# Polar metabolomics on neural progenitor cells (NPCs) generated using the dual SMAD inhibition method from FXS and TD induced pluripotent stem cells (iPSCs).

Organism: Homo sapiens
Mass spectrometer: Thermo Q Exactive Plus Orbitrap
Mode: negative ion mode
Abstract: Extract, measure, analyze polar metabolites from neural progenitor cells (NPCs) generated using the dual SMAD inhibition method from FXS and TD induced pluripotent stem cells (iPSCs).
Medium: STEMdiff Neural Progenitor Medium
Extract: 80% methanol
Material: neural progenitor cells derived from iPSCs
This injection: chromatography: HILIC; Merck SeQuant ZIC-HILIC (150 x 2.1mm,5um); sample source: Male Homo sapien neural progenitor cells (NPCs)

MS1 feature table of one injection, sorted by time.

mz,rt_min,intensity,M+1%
289.033,9.79,8.1e5,9
236.902,9.79,7.9e5,-
72.008,9.79,2.3e5,-
192.041,9.79,1.8e5,-
122.975,9.81,7.8e5,-
117.019,9.81,7.7e5,-
191.093,9.81,7.6e5,-
312.978,9.81,5.8e5,7
176.082,9.81,5.7e5,-
76.003,9.81,5.5e5,-
188.093,9.81,4.9e5,-
126.030,9.81,4.4e5,-
92.032,9.81,4.1e5,-
79.029,9.81,3.7e5,-
108.032,9.81,3.4e5,-
138.970,9.81,3.3e5,-
168.077,9.81,3.1e5,-
93.044,9.81,2.9e5,-
167.056,9.81,2.7e5,-
121.003,9.81,2.6e5,-
122.054,9.81,2.6e5,-
125.071,9.81,2.5e5,-
123.066,9.81,2.5e5,-
137.071,9.81,2.5e5,-
153.066,9.81,2.3e5,-
100.998,9.81,2.0e5,-
156.040,9.81,1.9e5,-
165.066,9.81,1.8e5,-
107.060,9.81,1.8e5,-
101.034,9.81,1.8e5,-
221.068,9.81,1.5e5,-
145.014,9.81,1.3e5,-
413.949,9.82,3.1e5,-
513.889,9.82,1.8e5,-
319.044,9.84,3.5e5,8
215.057,9.84,2.1e5,-
134.054,9.84,1.8e5,-
238.085,9.84,1.7e5,-
129.018,9.84,1.6e5,-
228.052,9.84,1.5e5,-
